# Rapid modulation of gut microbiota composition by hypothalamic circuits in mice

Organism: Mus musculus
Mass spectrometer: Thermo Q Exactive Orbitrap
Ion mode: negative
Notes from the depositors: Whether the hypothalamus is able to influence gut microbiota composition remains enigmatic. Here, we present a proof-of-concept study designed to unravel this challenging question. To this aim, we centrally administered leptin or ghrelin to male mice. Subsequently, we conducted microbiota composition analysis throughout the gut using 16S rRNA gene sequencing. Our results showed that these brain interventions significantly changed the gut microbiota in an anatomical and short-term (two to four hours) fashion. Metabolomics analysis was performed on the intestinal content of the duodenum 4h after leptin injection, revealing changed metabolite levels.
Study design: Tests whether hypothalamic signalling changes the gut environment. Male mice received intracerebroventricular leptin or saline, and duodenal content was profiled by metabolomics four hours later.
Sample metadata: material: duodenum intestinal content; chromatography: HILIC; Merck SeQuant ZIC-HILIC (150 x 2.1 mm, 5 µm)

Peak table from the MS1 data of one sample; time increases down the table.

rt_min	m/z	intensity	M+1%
2.87	344.0400	4.1e5	-
2.87	261.0071	3.3e5	-
2.87	215.1040	3.0e5	-
2.87	443.1921	1.7e5	-
2.87	162.8403	5.7e4	-
2.87	137.0006	4.3e4	-
2.93	164.0520	9.2e5	-
2.93	401.1820	2.3e5	-
2.93	405.2133	2.1e5	-
2.93	509.2751	1.9e5	-
2.93	160.0421	1.6e5	-
2.93	287.0077	1.5e5	-
2.93	487.2370	1.5e5	-
2.93	429.2131	1.5e5	-
2.93	336.1489	1.3e5	-
2.93	160.8431	6.2e4	-
2.93	182.9230	6.1e4	-
2.93	690.3191	5.3e4	-
2.93	228.9022	4.0e4	-
2.93	201.0888	4.0e4	-
2.93	194.9894	3.8e4	-
2.93	136.0528	3.5e4	-
2.93	635.3458	2.8e4	-
2.98	86.0002	8.5e5	-
2.98	159.0310	5.3e5	-
2.98	294.0942	5.1e5	-
2.98	267.0751	4.8e5	-
2.98	182.9818	3.6e5	-
2.98	278.1066	2.4e5	-
2.98	228.9826	1.7e5	-
2.98	147.0310	1.6e5	-
2.98	273.1089	1.6e5	-
2.98	183.0058	1.5e5	-
2.98	91.9907	1.4e5	-
2.98	178.9782	1.2e5	-
2.98	502.2922	8.0e4	-
2.98	155.0474	6.4e4	-
2.98	331.0133	5.4e4	-
2.98	508.2372	4.9e4	-
2.98	136.0163	4.1e4	-
2.98	399.1668	4.0e4	-
3.04	162.0572	8.4e5	-
3.04	132.9931	7.6e5	-
3.04	647.3451	4.5e5	33
3.04	705.3446	4.5e5	-
3.04	193.0362	4.3e5	-
3.04	110.9594	1.5e5	-
3.04	744.3759	1.5e5	30
3.04	397.1290	1.4e5	-
3.04	251.0596	1.2e5	-
3.04	91.0291	1.1e5	-
3.04	429.1772	6.9e4	-
3.04	387.1671	5.7e4	-
3.04	110.0261	3.8e4	-
3.04	121.0308	3.5e4	-
3.09	343.0818	5.2e5	-
3.09	187.0258	4.2e4	-
3.14	182.9988	2.6e5	-
3.14	359.0112	1.6e5	-
3.14	153.0205	1.2e5	-
3.14	171.0425	7.0e4	-
3.14	479.1929	6.7e4	-
3.14	91.0147	3.7e4	-
3.20	303.0025	3.3e5	-
3.20	197.9907	2.6e5	-
3.20	183.0560	5.7e4	-
3.25	318.9322	4.3e5	-
3.25	393.0652	2.6e5	-
3.25	91.9905	2.2e5	-
3.25	133.9929	2.0e5	-
3.25	303.0836	8.6e4	-
3.25	126.9302	5.8e4	-
3.31	111.9765	7.8e5	-
3.31	79.9577	7.5e5	-
3.31	245.0126	7.4e5	14
3.31	223.0651	5.4e5	-
3.31	624.2542	4.6e5	-
3.31	95.9530	2.8e5	-
3.31	128.3213	2.7e5	-
3.31	80.9656	2.7e5	-
3.31	134.8960	2.4e5	-
3.31	136.9926	2.2e5	-
3.31	296.9816	2.1e5	-
3.31	399.0398	2.1e5	-
3.31	610.2740	1.3e5	-
3.31	179.0392	1.3e5	-
3.31	485.2210	1.3e5	-
3.31	508.3290	1.1e5	-
3.31	220.9629	1.0e5	-
3.31	265.1480	1.0e5	-
3.31	116.9085	8.2e4	-
3.31	110.0009	8.2e4	-
3.36	224.8040	8.7e5	-
3.36	512.2186	5.6e5	-
3.36	528.2635	5.3e5	-
3.36	226.8018	5.3e5	-
3.36	261.0073	5.0e5	-
3.36	189.0414	4.6e5	-
3.36	527.2673	3.2e5	-
3.36	545.2775	3.2e5	-
3.36	511.9628	2.2e5	-
3.36	194.0466	2.2e5	-
3.36	245.9844	1.7e5	-
3.36	555.3013	1.4e5	-
3.36	199.0730	1.4e5	-
3.36	118.9054	1.4e5	-
3.36	228.7991	1.1e5	-
3.36	136.8930	6.6e4	-
3.41	378.1597	1.1e5	-
3.41	375.1672	1.1e5	-
3.47	275.0233	1.8e5	-
3.47	91.0292	1.0e5	-
3.47	103.0412	4.5e4	-
3.52	687.3565	8.3e5	31
3.52	209.0423	4.3e5	-
3.52	685.3411	4.0e5	-
3.52	247.0033	3.5e5	-
3.52	467.1928	3.2e5	-
3.52	510.2891	2.4e5	-
3.52	144.0679	2.0e5	-
3.52	531.2992	1.8e5	-
3.52	251.0523	1.6e5	-
3.52	238.0216	1.1e5	-
3.52	321.1562	1.0e5	-
3.52	120.9979	8.1e4	-
3.52	170.0471	7.0e4	-
3.52	188.9506	4.9e4	-
3.52	313.2386	3.9e4	-
3.52	91.0176	2.5e4	-
3.58	149.0467	7.5e5	-
3.58	226.9970	6.9e5	-
3.58	187.0202	2.5e5	-
3.58	365.0706	2.1e5	-
3.58	131.0362	1.8e5	-
3.58	218.9976	1.5e5	-
3.58	167.0395	1.5e5	-
3.58	135.0326	1.5e5	-
3.58	183.0056	1.2e5	-
3.58	218.0133	1.0e5	-
3.58	381.1016	9.7e4	-
3.58	237.0258	9.3e4	-
3.58	196.0082	9.0e4	-
3.58	160.8432	8.5e4	-
3.58	162.8404	6.9e4	-
3.58	399.1666	5.0e4	-
3.58	138.0322	4.5e4	-
3.58	159.0675	4.2e4	-
3.58	225.0447	4.1e4	-
3.58	84.9437	3.5e4	-
3.58	125.0006	3.3e4	-
3.58	109.0421	2.9e4	-
3.63	68.9959	8.9e5	-
3.63	351.0695	7.2e5	14
3.63	164.9874	5.4e5	-
3.63	850.3705	1.5e5	37
3.63	187.0430	1.4e5	-
3.63	690.3200	1.3e5	52
3.63	485.1658	1.2e5	-
3.63	247.0631	1.1e5	-
3.63	633.3672	7.7e4	-
3.63	115.0223	5.6e4	-
3.63	182.9249	5.2e4	-
3.63	178.0523	5.2e4	-
3.63	131.0727	4.9e4	-
3.63	221.0309	4.4e4	-
3.63	85.0301	4.4e4	-
3.63	497.9972	4.0e4	-
3.63	695.4677	3.9e4	-
3.63	137.0001	3.8e4	-
3.63	243.0094	3.7e4	-
3.63	122.0263	3.6e4	-
3.63	100.0050	3.0e4	-
3.63	163.0162	2.9e4	-
3.69	131.0475	6.7e5	-
3.69	182.9829	4.0e5	-
3.69	136.8645	2.2e5	-
3.69	88.0412	1.8e5	-
3.69	148.0252	9.8e4	-
3.69	192.0348	4.0e4	-
3.69	137.0370	3.2e4	-
3.69	115.0414	3.2e4	-
3.74	132.8692	8.7e5	-
3.74	232.0653	7.7e5	-
3.74	134.8663	4.8e5	-
3.74	194.0428	2.3e5	-
3.74	265.0676	1.9e5	-
3.74	217.0836	1.6e5	-
3.74	150.0364	1.4e5	-
3.74	203.9979	6.9e4	-
3.74	474.2028	6.1e4	-
3.74	414.0651	5.8e4	-
3.74	182.9748	5.8e4	-
3.74	330.0245	5.8e4	-
3.74	177.0415	5.1e4	-
3.74	102.0207	4.5e4	-
3.74	126.0210	4.4e4	-
3.74	204.9822	3.8e4	-
3.74	114.0210	3.7e4	-
3.74	146.0374	2.8e4	-
3.74	69.0095	2.3e4	-
